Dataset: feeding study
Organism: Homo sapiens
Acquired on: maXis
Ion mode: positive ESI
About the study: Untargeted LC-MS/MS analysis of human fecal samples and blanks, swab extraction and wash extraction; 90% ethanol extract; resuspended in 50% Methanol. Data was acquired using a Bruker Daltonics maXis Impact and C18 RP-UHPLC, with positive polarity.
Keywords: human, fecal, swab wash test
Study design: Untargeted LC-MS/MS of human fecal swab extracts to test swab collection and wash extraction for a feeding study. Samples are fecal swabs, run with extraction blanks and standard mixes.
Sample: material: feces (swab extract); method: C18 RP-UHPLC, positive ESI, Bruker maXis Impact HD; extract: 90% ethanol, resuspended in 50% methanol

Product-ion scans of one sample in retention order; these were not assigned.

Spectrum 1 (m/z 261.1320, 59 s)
#m/z	intensidad
84.0447	116
84.0815	76
86.0958	117
95.0855	47
109.0651	119
123.0805	58
141.0191	46
145.0189	55
145.1044	57
147.1187	45
160.0715	48
167.0684	41
168.1035	60
169.0824	42
187.0546	63
196.9200	41
259.1182	59
261.1309	999

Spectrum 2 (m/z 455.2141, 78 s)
#m/z	intensidad
116.0699	136
136.0592	80
155.0736	62
166.0476	83
195.0760	853
196.0772	75
223.0710	999
224.0728	223
232.1411	91
239.1194	65
253.1407	85
267.1175	167
275.0627	75
276.1331	63
294.1450	94
295.1484	82
322.1399	119
389.0440	66

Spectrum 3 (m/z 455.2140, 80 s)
#m/z	intensidad
116.0683	104
167.0812	57
187.0567	60
195.0762	819
196.0849	64
209.0777	137
223.0714	999
224.0730	92
225.1150	85
253.1371	100
261.0985	63
267.1211	157
269.0456	60
269.0972	61
281.1416	62
287.1102	63
294.1440	158
295.1092	59

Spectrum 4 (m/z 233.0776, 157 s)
#m/z	intensidad
89.0382	72
117.0572	110
118.0644	144
130.0669	163
131.0690	56
131.0842	51
143.0731	404
144.0796	195
146.0646	69
156.0821	150
157.0843	64
158.0960	999
159.0988	61
167.0720	65
168.0802	545
169.0632	75
214.0833	69

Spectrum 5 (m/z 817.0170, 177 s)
#m/z	intensidad
221.0190	87
223.0164	31
238.9848	85
240.9825	44
419.0042	999
420.0085	123
421.0015	840
422.0045	112
422.9988	190

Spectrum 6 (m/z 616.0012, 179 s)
#m/z	intensidad
127.0387	355
145.0051	334
163.0157	999
198.9927	458
200.9895	270
218.9728	227
219.0169	348
226.9933	298
227.9922	317
236.9783	526
272.9629	323
290.9931	451
309.0024	553
326.9758	495
328.9692	350
362.9461	225
419.0030	469
470.9457	299

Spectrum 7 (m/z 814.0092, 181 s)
#m/z	intensidad
221.0188	84
238.9846	84
240.9821	31
419.0040	999
420.0076	113
421.0009	574
422.0049	46
422.9988	62

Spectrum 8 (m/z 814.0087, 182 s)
#m/z	intensidad
221.0186	70
238.9855	76
240.9834	37
419.0041	999
420.0072	105
421.0013	589
422.0028	53
422.9999	49

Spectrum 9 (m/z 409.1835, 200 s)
#m/z	intensidad
349.1841	391
350.1873	52
407.1890	999
409.1895	82

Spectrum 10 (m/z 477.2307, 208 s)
#m/z	intensidad
84.0810	178
110.0707	85
120.0823	90
129.1007	104
130.0861	88
136.0745	155
156.0792	67
166.0891	87
180.1034	179
251.1257	146
265.1045	98
269.1459	64
323.0935	68
335.1320	63
337.1352	67
461.2984	120
474.2063	67
477.2306	999

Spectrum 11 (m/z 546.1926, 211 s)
#m/z	intensidad
86.0964	35
116.0710	49
138.0912	42
180.1028	46
385.0850	134
403.0967	999
404.0982	193
405.1014	50

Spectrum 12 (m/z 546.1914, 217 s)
#m/z	intensidad
86.0975	44
126.0915	88
168.1013	42
180.1032	60
233.0665	40
236.1134	51
277.0995	50
363.2261	59
385.0867	124
386.0883	51
403.0970	999
404.0987	158
405.0924	37
453.2055	50
481.2621	228
497.2274	120
498.2366	57
546.1968	41

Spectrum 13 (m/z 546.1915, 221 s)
#m/z	intensidad
89.0601	57
126.0909	54
133.0855	41
155.0702	39
180.1008	35
385.0847	105
403.0959	999
404.0996	242
405.0967	60

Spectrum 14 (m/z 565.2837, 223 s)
#m/z	intensidad
89.0589	60
126.0894	42
129.1023	30
133.0850	51
168.1021	48
177.1107	40
180.1028	129
261.1107	40
265.1400	30
267.1193	55
279.1164	31
281.1359	30
303.1671	30
307.1532	36
327.1359	31
347.1526	42
405.0949	77
565.2838	999

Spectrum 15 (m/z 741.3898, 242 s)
#m/z	intensidad
89.0616	11
116.0716	8
127.0957	7
130.0869	7
133.0862	19
136.0771	7
168.1012	10
177.1120	16
180.1015	31
303.1366	7
305.1929	8
337.1627	10
343.0787	7
343.1705	9
345.1449	7
450.2003	7
739.3312	8
741.3902	999

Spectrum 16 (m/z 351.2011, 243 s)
#m/z	intensidad
89.0601	999
90.0638	69
116.0724	50
123.0813	49
126.0899	68
133.0862	601
134.0972	184
136.0768	59
139.0496	46
144.0761	113
168.1007	62
177.1122	312
180.1028	200
199.0958	50
221.1400	85
293.1368	59
331.1742	64
349.1888	90

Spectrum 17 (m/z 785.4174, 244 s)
#m/z	intensidad
180.1028	16
785.4174	999

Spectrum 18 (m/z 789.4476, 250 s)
#m/z	intensidad
789.4479	999

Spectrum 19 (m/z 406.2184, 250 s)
#m/z	intensidad
89.0601	71
133.0860	56
144.0775	16
163.0271	11
177.1129	41
180.1017	17
189.0451	19
196.0866	13
207.0523	18
218.0975	16
233.0758	59
234.0768	11
251.0843	21
277.0979	26
403.2106	33
403.7111	69
404.2098	31
406.2181	999

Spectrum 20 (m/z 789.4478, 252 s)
#m/z	intensidad
89.0584	6
116.0687	13
126.0897	9
128.0696	6
129.1014	8
166.0869	6
180.1025	44
263.1407	8
301.1515	8
305.1860	37
343.1687	8
359.1205	6
369.1481	6
403.0995	6
769.3405	7
786.4132	7
787.3539	9
789.4467	999

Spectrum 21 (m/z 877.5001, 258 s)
#m/z	intensidad
166.0874	38
180.1020	664
181.1046	96
303.1726	40
305.1904	50
347.1610	941
348.1646	181
349.1618	53
530.1951	142
531.2029	49
877.5004	999

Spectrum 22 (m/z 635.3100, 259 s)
#m/z	intensidad
180.1029	74
333.0624	46
343.1666	999
344.1706	301
345.1725	47
466.2338	31
467.2418	47
510.2259	49
511.2307	63
633.3400	227
635.3099	184

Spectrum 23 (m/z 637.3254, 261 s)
#m/z	intensidad
343.1667	385
344.1742	999
345.1772	217
346.1806	31
469.2588	189
470.2624	63
512.2415	129
513.2441	38
637.3251	418

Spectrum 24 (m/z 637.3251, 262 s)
#m/z	intensidad
180.1025	35
343.1664	407
344.1741	999
345.1775	228
346.1809	31
469.2577	165
470.2621	56
512.2410	126
513.2437	33
633.8416	109
634.3432	94
637.3253	339

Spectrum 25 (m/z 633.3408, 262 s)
#m/z	intensidad
89.0597	58
133.0856	97
155.0699	37
177.1112	33
180.1035	86
329.1528	30
343.1661	411
344.1737	845
345.1789	71
437.2355	26
469.2583	143
510.2234	33
512.2404	140
630.3333	106
630.8365	75
631.3341	54
633.3401	999

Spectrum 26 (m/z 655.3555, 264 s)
#m/z	intensidad
89.0606	33
133.0862	48
177.1120	12
180.1017	60
261.1312	13
305.1553	16
341.1512	13
349.1835	22
357.1462	10
393.2101	19
437.2372	29
481.2632	20
525.2850	9
652.3452	151
652.8476	80
653.3464	56
653.8436	22
655.3530	999

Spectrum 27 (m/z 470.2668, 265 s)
#m/z	intensidad
110.0715	46
126.0921	49
152.0717	32
156.0769	78
166.0868	165
180.1026	97
285.1617	87
303.1715	31
343.1665	34
344.1742	216
345.1819	999
346.1855	209
468.3099	33
470.2662	380

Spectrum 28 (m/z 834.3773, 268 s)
#m/z	intensidad
180.1023	999
181.1055	119
305.1869	139
530.1969	138
531.2018	45

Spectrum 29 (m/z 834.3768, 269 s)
#m/z	intensidad
180.1022	999
181.1054	112
305.1864	125
530.1959	135
531.2004	41

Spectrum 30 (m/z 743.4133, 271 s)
#m/z	intensidad
89.0601	42
126.0923	9
133.0862	71
155.0713	9
177.1131	24
180.1015	49
305.1555	10
349.1849	23
375.2036	12
393.2137	21
437.2357	29
481.2649	30
525.2884	20
740.3958	101
740.9007	96
741.3998	40
741.8956	11
743.4062	999

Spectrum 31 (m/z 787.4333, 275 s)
#m/z	intensidad
89.0600	54
133.0857	90
137.0590	20
166.0881	17
177.1160	51
180.1028	90
305.1552	18
349.1858	43
393.2080	35
437.2321	32
481.2633	33
525.2853	32
569.3132	21
784.4200	102
784.9219	72
785.4245	65
785.9258	19
787.4318	999

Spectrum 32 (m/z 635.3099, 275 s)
#m/z	intensidad
168.1001	32
180.1018	252
181.1031	31
343.1301	174
344.1326	77
345.1454	64
492.2151	37
510.2262	999
511.2273	258
512.2351	77
633.3248	30
635.3131	319

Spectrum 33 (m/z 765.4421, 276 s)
#m/z	intensidad
89.0604	712
113.0588	132
125.0598	167
133.0860	904
137.0573	153
153.0552	134
155.0705	185
177.1122	332
180.1025	999
255.1234	155
267.1249	160
293.1859	163
303.1716	214
329.1539	208
331.1711	168
437.2296	167
463.1707	138
762.4185	410

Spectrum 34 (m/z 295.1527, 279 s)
#m/z	intensidad
83.0867	290
124.0749	155
126.0912	288
136.0758	181
164.0703	191
166.0865	287
178.0870	129
180.1044	167
211.1241	494
212.1317	312
213.1407	156
225.1387	307
270.1372	162
271.1441	215
272.1515	203
283.1477	126
285.1620	999
286.1648	217

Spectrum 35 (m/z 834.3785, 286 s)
#m/z	intensidad
180.1025	999
181.1057	119
305.1873	114
530.1978	189
531.2001	61

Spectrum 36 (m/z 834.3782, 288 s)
#m/z	intensidad
180.1026	999
181.1057	115
305.1870	104
530.1978	163
531.2007	58

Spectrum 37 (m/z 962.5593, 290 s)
#m/z	intensidad
180.1021	30
403.2496	38
409.2415	44
427.2496	118
428.2545	31
445.2597	355
446.2644	89
463.2715	999
464.2740	261
465.2779	47
481.2813	607
482.2846	196
483.2872	32
503.2643	420
504.2677	160
505.2723	38

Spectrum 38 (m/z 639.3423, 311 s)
#m/z	intensidad
126.0915	69
168.1030	112
180.1026	999
181.1055	157
209.0768	132
301.1532	66
305.1811	93
323.1461	78
329.1552	70
331.1654	98
332.1686	137
344.1713	70
347.1637	366
348.1667	64
470.2669	108
516.2274	69
637.3176	73
637.3867	102

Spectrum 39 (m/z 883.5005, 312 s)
#m/z	intensidad
180.1028	135
343.1678	122
466.2355	263
467.2399	108
468.2509	212
469.2569	87
581.3300	73
589.3058	103
591.3198	817
592.3222	306
593.3345	352
594.3401	121
633.3281	109
758.4178	135
759.4183	148
760.4299	95
881.4872	201
883.5007	999

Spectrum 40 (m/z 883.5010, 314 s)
#m/z	intensidad
180.1024	172
343.1673	332
466.2346	324
468.2529	587
469.2588	148
589.3031	236
591.3192	690
592.3239	223
593.3359	477
594.3369	196
633.3278	150
758.4175	189
759.4194	130
760.4297	351
761.4351	186
880.4893	114
881.4851	495
883.4973	999

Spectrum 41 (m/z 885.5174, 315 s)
#m/z	intensidad
180.1021	88
343.1680	128
344.1722	33
456.2499	60
466.2400	59
468.2522	375
469.2534	110
581.3371	65
591.3193	98
592.3220	54
593.3377	392
594.3410	144
595.3441	42
758.4186	43
760.4314	188
761.4334	93
883.5031	164
885.5169	999

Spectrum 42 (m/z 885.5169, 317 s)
#m/z	intensidad
180.1028	201
343.1680	149
466.2390	173
467.2422	197
468.2527	365
469.2566	142
581.3322	107
591.3195	336
592.3182	131
593.3342	473
594.3379	235
595.3465	104
758.4086	107
759.4246	95
760.4306	281
761.4370	91
883.4990	641
885.5155	999

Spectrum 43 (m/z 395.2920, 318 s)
#m/z	intensidad
67.0541	393
119.0840	833
123.0436	575
123.0797	999
133.1006	536
137.0575	498
147.0802	571
151.0756	549
175.0761	428
175.1122	530
180.1117	393
181.0868	424
183.1163	450
209.0759	658
223.0969	549
237.1139	469
335.1764	501
393.2269	753

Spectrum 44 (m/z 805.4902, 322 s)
#m/z	intensidad
148.1120	247
165.1399	71
180.1027	934
181.1064	136
209.1290	263
210.1306	34
293.1868	69
305.1873	578
306.1916	120
388.2251	275
389.2277	85
501.3121	157
502.3126	66
513.3096	999
514.3148	382
515.3192	63

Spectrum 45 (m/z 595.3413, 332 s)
#m/z	intensidad
89.0582	316
123.0407	147
123.0779	158
133.0838	247
134.0963	335
166.0871	155
177.1085	169
178.0835	185
180.0996	999
181.1017	188
301.1486	196
303.1646	193
345.1764	339
346.1821	170
470.2594	547
471.2603	202
593.3255	265
595.3389	483

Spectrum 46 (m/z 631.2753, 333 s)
#m/z	intensidad
123.0405	219
137.0554	170
166.0853	266
180.1003	367
181.0818	168
209.0785	212
255.1186	187
279.1112	228
283.1080	240
285.1575	808
286.1628	289
297.1219	460
311.1345	352
329.1517	176
444.1877	499
445.1938	248
462.1984	999
463.2023	316

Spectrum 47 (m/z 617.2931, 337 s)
#m/z	intensidad
123.0416	205
137.0558	155
148.0744	999
166.0852	445
180.1016	156
181.0821	264
197.0752	184
209.0767	148
255.1202	210
273.1587	253
283.1400	158
291.1707	149
301.1536	230
329.1566	187
475.9898	210
477.9877	256
540.0032	591
558.0082	215

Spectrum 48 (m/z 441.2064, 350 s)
#m/z	intensidad
105.0715	532
109.1007	884
123.0404	923
123.0786	624
139.0052	726
173.1344	536
180.1044	779
181.0802	719
193.0826	651
197.1282	536
209.0760	871
235.1296	667
237.1087	789
251.1215	821
253.1078	638
295.1473	677
311.1407	549
425.2502	999

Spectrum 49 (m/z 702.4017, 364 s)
#m/z	intensidad
116.0690	30
123.0408	70
137.0550	53
181.0824	43
195.0986	33
197.0773	39
209.0783	41
229.1542	40
255.1182	32
287.1757	92
333.1790	999
334.1832	226
335.1873	32
446.2620	66
474.2582	107
587.3409	46

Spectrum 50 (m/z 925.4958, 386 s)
#m/z	intensidad
86.0974	65
129.1017	127
137.0579	38
181.0960	47
187.1065	999
188.1102	117
197.0770	51
209.0909	136
254.1509	37
271.1120	38
298.1396	89
316.1469	50
499.2844	60
612.3686	58
706.3335	52
922.0054	228
923.0172	43
923.4639	46

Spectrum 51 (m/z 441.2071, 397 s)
#m/z	intensidad
121.0602	105
121.0985	99
123.0405	388
123.0798	150
125.0626	111
137.0571	102
139.0766	112
181.0833	173
223.0951	140
235.1291	188
237.1064	333
255.1169	129
267.1173	113
268.2640	222
299.2557	999
300.2556	152
301.2646	101
439.2345	138

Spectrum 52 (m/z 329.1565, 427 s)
#m/z	intensidad
88.0762	429
95.0855	631
106.0843	500
109.1020	776
111.0792	468
113.0585	843
123.0413	942
123.0808	698
123.1163	999
137.0563	701
137.0965	606
139.0060	500
149.0951	475
183.0613	496
197.0804	460
255.1321	468
312.3267	889
329.1546	475

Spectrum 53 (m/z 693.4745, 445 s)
#m/z	intensidad
97.0639	22
123.0416	63
157.0198	15
181.0834	34
191.0696	17
195.0992	17
197.0770	27
209.0795	23
255.1217	25
267.1203	17
311.1464	14
323.1465	17
341.1527	15
353.1574	16
367.1783	13
381.1912	15
385.1858	19
693.4752	999

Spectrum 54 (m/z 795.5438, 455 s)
#m/z	intensidad
123.0420	32
123.0787	16
137.0575	40
179.0660	16
181.0853	23
195.0990	16
197.0787	22
209.0791	25
211.0919	18
221.1156	16
237.1070	16
255.1172	24
367.1687	16
415.1909	23
437.2148	19
793.3887	17
793.5300	24
795.5449	999

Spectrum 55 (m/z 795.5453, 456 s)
#m/z	intensidad
99.0436	8
123.0415	39
123.0805	11
133.0864	13
137.0565	13
179.0685	9
195.0971	17
197.0776	17
209.0773	9
223.0920	11
235.1311	8
255.1247	8
269.1348	10
297.1310	7
403.1924	12
431.1814	8
793.3810	10
795.5436	999

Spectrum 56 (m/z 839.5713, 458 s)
#m/z	intensidad
113.0589	12
123.0414	23
123.0825	13
137.0571	22
181.0849	16
193.0843	10
195.0978	16
197.0772	26
209.0781	11
221.1145	11
237.1446	10
253.1032	11
255.1200	15
297.1340	11
327.1454	11
385.1859	11
403.1948	15
839.5704	999

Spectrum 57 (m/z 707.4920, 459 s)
#m/z	intensidad
97.0642	6
123.0410	9
123.0810	5
181.0849	8
197.0758	9
209.0777	12
223.0986	8
237.1102	11
253.1391	7
255.1205	7
329.1575	8
351.1768	5
403.1931	8
705.3525	6
705.4673	5
707.4914	999

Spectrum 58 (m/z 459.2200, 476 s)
#m/z	intensidad
97.0637	73
121.1004	72
123.0414	297
123.0793	120
137.0555	113
165.0521	107
169.0871	76
181.0841	171
183.0615	83
193.0831	76
193.1212	86
197.0789	160
223.0957	90
255.1198	229
269.1350	100
293.1401	77
457.3501	999
459.2182	80

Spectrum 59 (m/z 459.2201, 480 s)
#m/z	intensidad
123.0415	204
123.0793	229
137.0570	109
137.0964	71
139.0063	81
139.0756	81
165.0883	61
177.0885	75
179.0671	111
181.0830	86
183.0654	66
193.0851	65
195.0966	60
197.0785	142
255.1215	196
269.1337	89
457.3069	68
457.3509	999

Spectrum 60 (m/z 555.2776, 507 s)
#m/z	intensidad
123.0417	999
123.0796	414
137.0574	352
177.0895	273
179.0675	275
179.1054	272
181.0828	601
195.1007	342
197.0771	323
209.0788	510
237.1115	241
251.1258	352
255.1213	336
267.1239	295
295.1204	278
295.1518	309
311.1457	356
329.1589	238

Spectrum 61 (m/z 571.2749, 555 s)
#m/z	intensidad
123.0416	999
137.0572	615
181.0835	674
183.0625	258
195.0990	440
197.0793	484
209.0802	502
237.1108	483
251.0907	283
255.1215	445
267.1228	386
283.1163	321
293.1345	292
295.1501	326
311.1472	414
313.1606	276
325.1609	411
329.1573	638

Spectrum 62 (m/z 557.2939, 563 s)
#m/z	intensidad
123.0423	999
137.0574	633
179.1066	339
181.0840	537
195.1007	369
197.0792	376
209.0800	690
235.1304	370
237.1123	469
255.1201	439
267.1208	349
295.1542	590
309.1660	331
311.1489	351
313.1632	395
329.1571	503
555.2856	408
557.2977	362

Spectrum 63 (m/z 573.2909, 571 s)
#m/z	intensidad
123.0421	875
123.0817	379
137.0567	588
179.0686	336
181.0835	873
183.0632	336
193.0829	333
195.1004	539
197.0790	532
209.0789	303
237.1110	435
239.1275	277
255.1202	582
295.1519	472
313.1646	332
329.1587	999
571.3054	316
573.2873	336

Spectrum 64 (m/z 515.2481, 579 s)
#m/z	intensidad
123.0421	999
123.0808	359
137.0586	505
179.0690	350
179.1080	291
181.0843	836
183.0644	388
193.0854	313
195.0995	518
197.0788	539
223.0943	431
237.1095	530
251.1284	291
255.1226	854
267.1205	484
281.1369	286
311.1495	334
513.2655	469

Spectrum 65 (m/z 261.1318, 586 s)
#m/z	intensidad
93.0719	67
97.0637	67
101.0613	89
109.0660	50
119.0864	85
121.1007	61
123.0807	205
135.0818	88
149.0983	81
155.0715	51
161.0976	53
259.1178	226
261.1316	999

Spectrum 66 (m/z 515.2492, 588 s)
#m/z	intensidad
123.0418	999
123.0803	416
137.0584	460
181.0847	403
183.0643	260
195.1003	722
197.0781	521
209.0819	450
223.0946	371
237.1116	293
239.1269	241
251.1242	241
255.1214	529
256.2633	242
267.1224	455
271.1189	256
295.1516	285
513.4139	282

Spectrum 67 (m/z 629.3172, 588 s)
#m/z	intensidad
123.0417	706
137.0576	495
181.0819	345
183.0621	255
193.0837	285
195.0992	479
197.0779	491
209.0796	541
251.1292	294
255.1196	626
267.1206	295
295.1524	285
311.1469	315
313.1653	366
325.1642	321
329.1588	999
341.1569	387
627.5010	327

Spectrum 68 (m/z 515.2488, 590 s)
#m/z	intensidad
97.0644	311
123.0420	999
123.0808	475
137.0593	552
179.0670	307
181.0844	760
183.0640	342
195.1015	556
197.0795	745
209.0791	551
211.0961	371
223.0939	343
237.1108	464
251.1242	310
253.1043	351
255.1204	713
267.1216	486
513.2729	320

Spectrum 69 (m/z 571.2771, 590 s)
#m/z	intensidad
121.0634	224
123.0422	999
123.0808	458
137.0582	543
181.0839	507
195.1001	439
197.0789	509
209.0795	491
237.1102	279
251.0901	252
255.1221	535
267.1227	323
295.1128	249
295.1545	311
313.1643	269
325.1598	262
329.1597	490
571.2822	224

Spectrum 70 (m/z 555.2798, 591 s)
#m/z	intensidad
123.0418	999
123.0802	615
137.0582	511
179.0681	477
181.0838	739
193.0844	568
195.1016	630
197.0773	486
209.0787	455
223.0953	463
237.1113	695
255.1218	564
267.1224	459
295.1165	490
295.1537	465
309.1332	407
552.6404	960
553.3000	408

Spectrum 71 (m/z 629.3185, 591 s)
#m/z	intensidad
123.0408	603
137.0573	494
181.0841	605
183.0620	286
197.0800	609
209.0784	447
211.0921	278
237.1105	403
253.1413	298
255.1207	587
267.1198	425
313.1644	326
323.1469	443
325.1638	303
329.1579	999
341.1596	388
627.4962	302
629.3249	285

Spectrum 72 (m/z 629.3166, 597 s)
#m/z	intensidad
123.0423	999
123.0808	496
137.0578	657
179.0680	380
181.0853	795
195.1012	490
197.0791	615
209.0800	594
237.1099	428
251.1267	428
255.1222	420
311.1449	514
313.1636	366
323.1489	450
325.1629	344
329.1585	983
341.1594	458
369.1884	395

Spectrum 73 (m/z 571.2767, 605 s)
#m/z	intensidad
123.0419	999
123.0807	529
137.0571	460
179.0681	280
181.0839	731
183.0636	321
195.1005	541
197.0786	518
209.0794	353
211.0953	265
237.1110	578
251.1257	289
255.1217	367
267.1206	364
295.1534	360
313.1635	404
327.1412	329
329.1590	618

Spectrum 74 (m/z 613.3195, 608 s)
#m/z	intensidad
123.0424	999
123.0812	427
137.0582	518
181.0838	733
195.1005	502
209.0782	530
223.0947	475
237.1110	611
253.1078	421
255.1209	651
293.1742	447
295.1544	565
309.1319	445
311.1478	600
313.1621	598
323.1481	532
329.1573	877
341.1569	670
